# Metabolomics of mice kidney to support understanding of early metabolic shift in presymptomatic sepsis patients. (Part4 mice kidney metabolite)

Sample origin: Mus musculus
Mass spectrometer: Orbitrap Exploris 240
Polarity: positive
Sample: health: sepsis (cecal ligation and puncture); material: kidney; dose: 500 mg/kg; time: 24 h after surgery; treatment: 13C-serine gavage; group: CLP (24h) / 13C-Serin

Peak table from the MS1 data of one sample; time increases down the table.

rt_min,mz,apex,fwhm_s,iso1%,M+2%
1.56,100.076,2.0e5,3,-,-
1.56,200.103,2.0e5,3,-,-
1.56,88.022,2.0e5,3,-,-
1.56,188.128,1.7e5,3,-,-
1.56,190.119,1.4e5,2,-,-
1.57,113.060,1.7e5,22,-,-
1.57,172.992,1.5e5,27,-,-
1.58,255.145,7.7e5,3,9,-
1.58,244.129,3.7e5,3,-,-
1.58,260.197,1.8e5,3,-,-
1.58,546.203,1.5e5,6,26,-
1.58,292.103,1.4e5,3,-,-
1.60,152.071,7.4e5,3,9,-
1.60,73.969,3.1e5,6,-,-
1.60,340.124,1.5e5,3,-,-
1.61,225.123,2.6e5,4,13,-
1.61,291.155,2.1e5,5,-,-
1.62,521.106,3.2e5,4,-,-
1.62,361.165,3.1e5,3,-,-
1.62,252.078,3.1e5,4,-,-
1.62,292.018,1.8e5,4,-,-
1.62,523.104,1.7e5,4,-,-
1.63,222.112,8.8e5,16,-,-
1.63,277.103,3.5e5,4,-,-
1.63,99.044,3.4e5,6,6,-
1.63,259.093,3.3e5,3,9,-
1.63,117.055,2.7e5,4,-,-
1.63,365.106,2.5e5,4,-,-
1.64,69.033,1.5e5,7,-,-
1.64,157.047,1.4e5,5,-,-
1.65,116.107,1.8e5,4,-,-
1.67,217.118,5.3e5,4,11,-
1.67,175.108,3.7e5,4,11,-
1.67,174.112,1.7e5,5,-,-
1.68,217.068,4.9e5,3,8,-
1.68,163.060,3.0e5,4,-,-
1.68,288.228,1.5e5,4,-,-
1.68,85.028,1.4e5,4,-,-
1.69,74.096,5.0e5,13,-,-
1.69,236.113,2.6e5,7,15,-
1.70,188.115,1.8e5,4,-,-
1.70,303.166,1.8e5,4,-,-
1.70,375.224,1.5e5,4,-,-
1.71,89.964,5.8e5,14,3,-
1.73,80.049,5.1e5,7,-,-
1.73,189.123,2.0e5,4,-,-
1.74,141.066,6.2e5,4,7,-
1.74,248.113,3.9e5,4,11,-
1.75,173.128,1.9e5,3,-,-
1.75,127.073,1.9e5,4,-,-
1.75,128.071,1.5e5,4,-,-
1.76,117.959,1.4e6,6,-,-
1.76,204.147,4.6e5,4,-,-
1.76,302.067,4.3e5,3,-,-
1.76,73.969,3.1e5,13,-,-
1.76,341.138,2.4e5,4,17,-
1.76,158.129,1.9e5,3,-,-
1.77,281.107,1.5e6,3,12,5
1.77,176.139,1.5e6,3,7,-
1.77,117.066,6.4e5,3,5,-
1.77,144.048,2.3e5,3,-,-
1.79,232.129,9.0e5,3,10,-
1.79,69.045,5.2e5,49,-,-
1.79,171.076,4.0e5,4,8,-
1.79,179.128,2.7e5,14,16,-
1.79,357.250,2.5e5,17,16,-
1.80,72.080,4.8e5,3,-,-
1.80,173.092,3.6e5,3,-,-
1.80,114.066,1.5e5,5,-,-
1.80,277.176,1.4e5,3,-,-
1.81,399.145,5.4e5,3,21,-
1.81,278.117,3.8e5,3,-,-
1.81,360.224,3.4e5,3,16,-
1.81,375.710,2.5e5,3,-,-
1.82,324.059,5.1e5,3,20,-
1.82,123.055,4.3e5,13,8,-
1.83,218.011,9.3e5,3,6,7
1.83,289.085,9.1e5,3,12,12
1.83,406.164,8.8e5,3,-,-
1.83,405.156,6.6e5,3,-,-
1.83,255.098,5.3e5,3,15,-
1.83,693.233,4.3e5,2,-,-
1.83,460.083,3.2e5,2,25,-
1.83,577.162,3.1e5,2,-,-
1.83,522.235,2.8e5,2,-,-
1.83,235.119,2.4e5,3,-,-
1.83,335.090,2.2e5,3,-,-
1.83,301.151,1.4e5,3,-,-
1.83,140.068,1.4e5,3,-,-
1.84,160.133,8.1e5,3,11,-
1.84,176.164,1.7e5,3,-,-
1.86,278.153,1.4e6,3,10,4
1.86,177.087,1.4e6,3,7,-
1.86,132.102,1.9e5,4,-,-
1.87,181.120,3.3e5,4,-,-
1.88,144.048,1.2e6,3,-,-
1.88,222.112,1.1e6,6,16,-
1.88,104.071,7.5e5,3,-,-
1.88,287.117,3.0e5,3,-,-
1.88,347.204,2.0e5,3,-,-
1.88,337.161,1.7e5,3,-,-
1.88,260.172,1.5e5,2,-,-
1.89,256.275,4.9e5,2,15,-
1.89,245.113,4.2e5,4,-,-
1.89,207.098,3.5e5,2,-,-
1.89,255.145,3.0e5,4,-,-
1.89,358.113,2.8e5,3,18,-
1.89,289.187,2.3e5,3,-,-
1.89,173.165,2.2e5,3,-,-
1.89,140.143,2.2e5,2,-,-
1.89,114.066,1.4e5,4,-,-
1.90,180.069,3.8e5,3,-,-
1.90,167.091,2.8e5,19,9,-
1.90,185.128,2.3e5,9,-,-
1.91,134.081,1.4e6,2,5,-
1.91,246.156,1.2e6,3,11,-
1.91,130.050,8.0e5,2,-,-
1.91,84.044,5.6e5,3,13,-
1.91,89.964,4.7e5,5,-,-
1.91,74.060,3.5e5,3,-,-
1.91,241.130,2.6e5,2,-,-
1.91,114.091,2.5e5,40,9,-
1.91,174.087,2.3e5,3,-,-
1.91,369.250,2.0e5,7,24,-
1.93,73.969,2.8e5,8,-,-
1.93,277.176,1.5e5,3,-,-
1.94,145.050,1.1e6,4,7,-
1.94,184.058,2.5e5,3,-,-
1.94,262.001,2.1e5,3,-,-
1.95,173.092,5.9e5,4,7,5
1.95,289.187,4.5e5,3,-,-
1.95,132.958,2.8e5,34,-,-
1.95,75.026,2.3e5,3,-,-
1.96,246.181,8.2e5,3,12,-
1.96,335.135,2.1e5,3,-,-
1.97,276.167,9.9e5,4,11,-
1.97,203.103,2.0e5,13,11,-
1.97,263.124,1.7e5,4,-,-
1.98,217.068,8.0e5,4,8,-
1.98,212.113,4.2e5,4,10,-
2.00,272.172,5.4e5,4,12,-
2.00,212.139,3.3e5,3,-,-
2.00,85.028,1.5e5,4,-,-
2.01,146.027,1.1e6,3,7,-
2.01,208.111,6.7e5,3,-,-
2.01,163.060,1.7e5,4,-,-
2.02,259.092,3.2e5,3,-,-
2.02,130.086,2.8e5,4,9,-
2.02,263.889,1.4e5,14,-,-
2.03,360.142,2.7e5,4,-,-
2.03,229.227,1.6e5,4,-,-
2.07,262.176,3.9e5,4,11,-
2.08,89.964,5.7e5,13,3,-
2.08,102.055,2.3e5,4,-,-
2.10,232.165,1.3e6,5,11,-
2.10,190.964,8.2e5,4,4,4
2.10,135.969,2.8e5,36,-,-
2.10,189.073,2.8e5,17,7,-
2.10,162.969,2.1e5,4,-,-
2.10,144.958,1.9e5,4,-,-
2.10,308.899,1.6e5,6,-,-
2.12,233.113,1.0e6,4,11,-
2.13,264.101,3.0e5,4,-,-
2.14,80.049,5.3e5,4,-,-
2.14,302.124,2.1e5,4,12,-
2.14,86.096,1.9e5,6,-,-
2.16,73.969,2.8e5,19,-,-
2.17,230.113,4.1e5,4,12,-
2.17,161.131,1.4e5,4,-,-
2.18,189.123,7.9e5,4,10,-
2.22,80.049,4.4e5,8,-,-
2.22,201.123,1.6e5,5,-,-
2.23,118.086,9.6e5,14,-,-
2.23,141.959,2.8e5,8,-,-
2.24,246.156,2.4e5,5,8,-
2.25,256.082,3.1e5,4,12,-
2.25,124.039,2.0e5,5,-,-
2.27,457.169,1.7e5,7,21,9
2.29,158.118,1.1e6,4,9,-
2.31,186.112,1.8e5,4,-,-
2.32,204.087,2.4e5,4,-,-
2.34,353.029,6.7e5,3,15,18
2.34,249.983,5.0e5,4,6,7
2.34,102.055,4.1e5,4,-,-
2.34,352.021,2.8e5,3,-,-
2.34,555.999,1.7e5,3,46,45
2.34,172.040,1.6e5,3,-,-
2.36,278.153,2.6e5,4,15,-
2.41,237.090,1.5e5,4,-,-
2.42,274.187,1.4e6,4,11,-
2.42,89.964,6.7e5,17,-,-
2.45,250.128,4.2e5,7,11,-
2.45,232.118,2.0e5,8,12,-
2.47,69.045,4.6e5,18,-,-
2.47,205.121,2.2e5,4,-,-
2.48,145.049,5.8e5,4,9,-
2.48,73.969,3.2e5,12,-,-
2.48,113.034,2.2e5,2,-,-
2.48,141.066,1.4e5,5,-,-
2.49,260.197,7.4e5,5,12,-
